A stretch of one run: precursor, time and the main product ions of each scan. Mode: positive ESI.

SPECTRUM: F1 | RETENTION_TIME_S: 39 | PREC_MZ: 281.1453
Ion m/z  Height
84.0838  5
91.0549  18
96.0823  5
109.0632  5
109.1001  5
119.0484  16
120.0821  7
121.0661  11
123.0798  24
135.0877  6
136.0763  100
137.0763  7
161.0954  5
195.1111  7

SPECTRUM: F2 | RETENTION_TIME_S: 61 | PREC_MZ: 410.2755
Ion m/z  Height
137.0958  17
154.1233  51
155.1074  4
155.1249  6
172.1333  100
173.1359  7
216.0975  3

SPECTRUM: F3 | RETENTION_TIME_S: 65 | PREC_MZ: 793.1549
Ion m/z  Height
137.0959  3
154.1235  21
155.1259  3
172.1337  100
173.1366  10
194.1151  3

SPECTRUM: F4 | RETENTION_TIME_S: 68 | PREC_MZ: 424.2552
Ion m/z  Height
137.0965  16
154.1225  59
155.1272  10
172.1335  100
173.1375  14
182.0571  21
192.0763  6
210.0872  49
211.0930  8
251.1234  6
253.1065  5
253.1454  9
389.1681  5
422.1588  27

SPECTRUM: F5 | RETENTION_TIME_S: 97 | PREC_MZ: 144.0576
Ion m/z  Height
115.0554  100
116.0607  17
134.0545  4
144.0565  17

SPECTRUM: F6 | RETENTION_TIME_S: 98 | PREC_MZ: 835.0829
Ion m/z  Height
151.0326  15
153.0295  5
179.0257  9
181.0237  6
196.0526  19
197.0367  37
198.0441  7
199.0327  8
211.0935  3
214.0634  76
215.0670  20
216.0602  24
622.0282  100
623.0367  10

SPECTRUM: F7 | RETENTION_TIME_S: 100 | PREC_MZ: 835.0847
Ion m/z  Height
151.0307  17
153.0311  3
179.0268  12
196.0527  13
197.0367  38
198.0460  6
199.0338  15
214.0629  96
215.0663  15
216.0603  34
217.0638  4
622.0271  100
623.0344  17
624.0267  3

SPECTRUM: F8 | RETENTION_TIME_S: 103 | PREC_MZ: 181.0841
Ion m/z  Height
77.0383  4
84.9611  4
89.0411  7
115.0555  42
116.0630  44
121.0649  4
122.9477  4
123.0805  13
125.0171  7
126.0473  10
143.0754  5
144.0574  100
145.0613  17
179.0303  5

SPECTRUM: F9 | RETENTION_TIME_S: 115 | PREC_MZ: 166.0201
Ion m/z  Height
79.0404  8
80.0504  12
81.0337  5
84.9610  18
105.0460  5
108.0440  7
111.0112  6
126.0909  20
133.0413  15
134.0480  44
135.0502  6
137.0173  57
138.0226  21
166.0194  100

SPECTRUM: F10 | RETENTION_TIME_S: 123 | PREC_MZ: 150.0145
Ion m/z  Height
94.0653  21
104.0104  9
105.0317  9
106.0291  8
108.0464  8
108.0809  100
109.0880  21
115.0543  27
116.0622  18
134.0481  33
136.0746  13
137.0179  41
137.0825  50
137.9997  17

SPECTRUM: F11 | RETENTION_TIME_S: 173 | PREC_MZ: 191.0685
Ion m/z  Height
107.0485  9
116.0498  5
120.0795  6
121.0754  8
132.0675  35
133.0756  23
134.0582  8
135.0412  10
145.0777  8
146.0589  13
146.0833  6
147.0923  100
148.0993  26
150.0889  6

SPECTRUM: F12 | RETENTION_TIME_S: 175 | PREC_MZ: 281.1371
Ion m/z  Height
92.0498  36
95.0613  9
108.0457  73
122.0712  12
123.0792  10
124.0875  100
125.0689  9
125.0891  9
156.0122  40
186.0337  39
204.0431  43
205.0475  8
213.1129  27
279.0934  10

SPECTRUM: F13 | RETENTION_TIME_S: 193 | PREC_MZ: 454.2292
Ion m/z  Height
110.0720  5
130.0852  5
136.0768  5
181.0965  5
203.0835  9
223.1075  9
241.1174  9
249.0873  100
250.0908  17
266.1170  6
267.1203  12
288.1712  12
334.1789  20
351.2029  13

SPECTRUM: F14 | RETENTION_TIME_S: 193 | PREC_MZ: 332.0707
Ion m/z  Height
135.0641  14
148.0407  8
149.0709  26
165.0119  9
166.0281  35
167.0277  19
179.0273  15
180.0353  100
181.0426  47
198.0226  9
281.1158  10
314.0598  34
314.0954  56
332.0675  8

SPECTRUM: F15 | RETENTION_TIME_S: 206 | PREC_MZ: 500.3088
Ion m/z  Height
110.0718  37
143.1184  18
146.0588  11
156.0771  69
171.1142  20
195.1022  12
215.1416  11
229.1561  100
251.1272  12
253.1406  14
267.1183  15
270.1415  12
271.1176  13
498.2782  31

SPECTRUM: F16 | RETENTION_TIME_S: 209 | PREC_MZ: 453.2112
Ion m/z  Height
393.2112  25
394.2160  4
451.2162  100
453.2126  25

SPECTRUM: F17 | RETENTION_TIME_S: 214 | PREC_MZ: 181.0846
Ion m/z  Height
91.0543  3
106.0663  22
107.0738  17
108.0785  5
122.0630  6
123.0808  4
137.0177  55
138.0220  4
139.0651  12
165.0127  100
166.0147  6
167.0102  3

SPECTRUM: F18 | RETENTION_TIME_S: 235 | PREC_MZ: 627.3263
Ion m/z  Height
569.3204  7
570.3257  2
627.3260  100

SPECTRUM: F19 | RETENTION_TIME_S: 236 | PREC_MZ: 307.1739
Ion m/z  Height
89.0619  9
96.0813  6
124.0776  49
136.0771  87
137.0788  6
138.0929  56
152.0725  9
164.0727  100
165.0757  12
166.0883  34
180.1025  8
208.1019  6
243.1141  15
305.1602  12

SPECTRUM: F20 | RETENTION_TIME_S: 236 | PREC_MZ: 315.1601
Ion m/z  Height
124.0770  32
145.0186  33
149.0626  32
150.0923  49
161.0673  42
163.0287  34
189.0459  56
196.0872  32
207.0549  60
233.0720  100
251.0848  42
277.0995  54
293.1468  49
315.1613  100

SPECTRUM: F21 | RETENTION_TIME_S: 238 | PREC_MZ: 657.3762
Ion m/z  Height
133.0882  1
657.3767  100

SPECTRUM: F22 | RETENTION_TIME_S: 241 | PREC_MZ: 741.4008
Ion m/z  Height
133.0883  1
741.4003  100

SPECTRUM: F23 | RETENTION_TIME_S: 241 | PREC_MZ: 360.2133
Ion m/z  Height
89.0620  45
133.0885  33
145.0199  32
163.0313  30
189.0473  59
196.0896  37
207.0582  50
218.1024  31
233.0743  100
251.0851  69
277.1014  76
321.1286  32
337.1756  67
337.6768  31

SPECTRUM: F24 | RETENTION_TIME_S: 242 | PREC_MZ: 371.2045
Ion m/z  Height
89.0621  41
111.0444  95
120.0495  72
124.0806  19
129.0549  100
133.0573  22
133.0904  40
150.0827  22
151.0391  20
175.0576  24
193.0673  73
195.0647  57
219.0832  20
305.1608  19

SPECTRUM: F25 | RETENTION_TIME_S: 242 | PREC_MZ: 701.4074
Ion m/z  Height
133.0888  1
359.1896  2
701.4075  100

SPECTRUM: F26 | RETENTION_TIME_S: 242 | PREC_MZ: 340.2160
Ion m/z  Height
73.0307  42
80.0567  12
87.0466  12
89.0622  100
90.0648  4
102.0698  15
124.0831  7
133.0890  56
177.1157  13

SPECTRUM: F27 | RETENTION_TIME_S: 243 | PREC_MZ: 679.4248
Ion m/z  Height
87.0465  7
89.0622  64
90.0658  3
131.0731  7
133.0890  100
134.0921  7
175.1002  6
177.1160  37
178.1194  3
221.1427  5

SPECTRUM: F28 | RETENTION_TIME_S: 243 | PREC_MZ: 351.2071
Ion m/z  Height
73.0310  7
80.0567  4
87.0467  10
89.0622  100
131.0722  4
133.0889  66
134.0934  6
144.0794  8
177.1161  34
217.1061  5
221.1437  5
287.1538  5
331.1798  4
347.1752  5

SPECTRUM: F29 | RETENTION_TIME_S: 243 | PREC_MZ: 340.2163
Ion m/z  Height
71.0518  5
73.0307  45
80.0568  9
87.0463  11
89.0623  100
90.0654  4
102.0700  14
124.0838  7
133.0890  43
154.1268  4
166.1258  5
177.1160  11

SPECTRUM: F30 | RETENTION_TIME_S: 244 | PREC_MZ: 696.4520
Ion m/z  Height
87.0466  7
89.0622  52
103.0416  6
131.0734  7
133.0890  100
134.0926  8
175.1001  8
177.1160  47
178.1190  5
221.1434  10
265.1703  5
679.4244  19
680.4288  7
696.4503  12

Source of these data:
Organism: Homo sapiens
Instrument: maXis
Material: feces (swab extract)
Method: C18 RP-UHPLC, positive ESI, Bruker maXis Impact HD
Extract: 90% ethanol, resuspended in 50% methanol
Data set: feeding study
